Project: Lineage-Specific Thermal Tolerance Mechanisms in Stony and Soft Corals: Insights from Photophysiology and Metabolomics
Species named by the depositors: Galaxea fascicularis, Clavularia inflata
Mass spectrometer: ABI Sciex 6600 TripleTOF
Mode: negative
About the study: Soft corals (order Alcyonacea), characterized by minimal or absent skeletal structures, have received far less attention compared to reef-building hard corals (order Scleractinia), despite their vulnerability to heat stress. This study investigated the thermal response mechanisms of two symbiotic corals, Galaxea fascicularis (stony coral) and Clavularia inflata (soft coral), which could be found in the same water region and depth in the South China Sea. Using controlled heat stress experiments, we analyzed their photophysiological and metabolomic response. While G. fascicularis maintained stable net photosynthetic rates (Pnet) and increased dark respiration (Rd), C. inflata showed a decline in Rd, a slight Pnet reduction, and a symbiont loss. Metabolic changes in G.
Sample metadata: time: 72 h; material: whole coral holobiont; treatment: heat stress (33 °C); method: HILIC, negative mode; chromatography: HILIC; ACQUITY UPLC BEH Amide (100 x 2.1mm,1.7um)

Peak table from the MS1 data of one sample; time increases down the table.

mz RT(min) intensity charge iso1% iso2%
201.0257 4.50 2.0e5 1 20 17
283.1295 4.53 2.6e5 1 15 2
309.1119 4.56 4.3e4 1 15 6
154.0181 4.70 2.5e5 1 5 6
232.1189 4.72 4.4e4 1 13 3
268.9974 4.75 1.1e5 1 9 8
128.0354 4.75 4.6e4 1 6 -
366.1082 4.76 5.4e4 - - -
367.1058 4.77 2.1e5 1 19 -
369.1184 4.82 4.3e4 1 12 5
441.1415 4.87 4.0e4 1 17 10
253.0927 4.88 5.6e4 1 10 2
532.1640 4.91 1.8e5 1 25 5
469.1672 4.91 6.4e4 1 23 4
268.0938 4.95 5.9e4 1 15 2
667.1381 4.96 5.8e4 1 26 9
429.1349 5.00 5.8e4 1 16 4
675.3676 5.07 2.0e5 1 36 8
612.3711 5.07 9.0e4 - - -
193.0716 5.07 5.9e4 1 9 1
613.3633 5.09 6.9e4 - - -
253.0926 5.20 3.9e4 1 11 3
489.1717 5.32 1.3e5 1 26 -
597.2126 5.32 5.8e4 1 24 6
244.0833 5.33 1.7e6 1 11 2
150.0560 5.33 6.8e4 1 9 -
158.9728 5.45 4.4e4 - - -
156.9910 5.46 2.3e5 1 5 -
294.9027 5.46 6.8e4 1 7 -
392.8787 5.46 6.5e4 1 9 -
408.9099 5.46 3.9e4 1 10 37
310.9337 5.46 3.9e4 1 7 26
350.8689 5.46 3.7e4 1 6 30
394.8689 5.47 3.9e4 1 8 -
334.8375 5.49 3.9e4 1 6 -
236.8614 5.51 7.9e4 - - -
587.1826 5.56 2.4e5 1 26 7
647.2028 5.56 6.0e4 1 28 7
283.1129 5.65 4.0e4 - - -
308.0991 5.75 3.4e5 1 13 3
337.0771 5.81 1.0e5 1 14 3
243.0987 5.82 2.5e5 1 12 2
295.0061 5.83 7.8e4 1 12 12
317.0552 5.84 8.1e5 1 10 7
642.3442 5.86 4.6e4 1 36 7
341.1079 5.89 7.0e4 1 14 3
188.9388 5.89 4.6e4 - - -
270.9415 5.91 5.7e4 1 5 -
352.9440 5.92 6.5e4 1 9 -
204.9700 5.92 5.5e4 - - -
474.9380 5.92 3.8e4 1 15 -
392.9363 5.92 3.6e4 1 8 -
286.9729 5.93 8.7e4 1 6 -
434.9467 5.93 7.4e4 1 11 -
622.9130 5.93 5.2e4 - - -
556.9409 5.93 4.5e4 1 36 -
246.9806 5.94 2.4e5 1 6 -
368.9750 5.94 1.3e5 1 9 2
516.9492 5.94 8.1e4 1 12 -
704.9156 5.94 6.6e4 1 14 -
450.9776 5.95 1.5e5 - - -
786.9196 5.95 7.3e4 1 20 -
638.9436 5.95 6.4e4 - - -
328.9829 5.96 2.8e5 - - -
532.9802 5.96 2.0e5 1 12 -
598.9514 5.96 1.4e5 1 14 -
720.9467 5.96 6.6e4 - - -
99.0062 5.96 4.6e4 - - -
700.9502 5.96 3.9e4 - - -
908.9150 5.96 3.8e4 - - -
639.9524 5.97 5.9e4 1 15 -
733.9368 5.97 3.9e4 1 23 -
181.0085 5.98 9.2e4 - - -
681.9570 5.98 4.2e4 1 29 -
696.9863 5.99 2.5e5 - - -
606.9667 5.99 4.4e4 - - -
345.0146 6.00 5.8e5 - - -
614.9824 6.00 2.6e5 - - -
802.9502 6.00 8.9e4 - - -
688.9703 6.00 6.0e4 - - -
741.9544 6.00 4.5e4 - - -
410.9856 6.01 6.3e5 1 12 -
263.0115 6.01 2.7e5 1 7 -
680.9552 6.01 2.6e5 - - -
950.9255 6.01 1.5e5 1 21 -
721.9553 6.01 1.1e5 - - -
868.9219 6.01 1.0e5 - - -
856.9418 6.01 6.5e4 - - -
774.9379 6.01 6.3e4 - - -
815.9390 6.01 6.3e4 1 20 -
979.9440 6.01 5.8e4 - - -
991.9240 6.01 4.7e4 1 27 -
510.0221 6.01 4.3e4 - - -
305.0230 6.02 2.4e6 1 9 2
656.9942 6.02 7.0e5 1 18 6
492.9880 6.02 4.9e5 1 14 4
797.0384 6.02 4.7e5 1 24 7
762.9579 6.02 2.9e5 1 17 -
1008.9663 6.02 2.6e5 1 27 11
860.9918 6.02 1.6e5 1 53 12
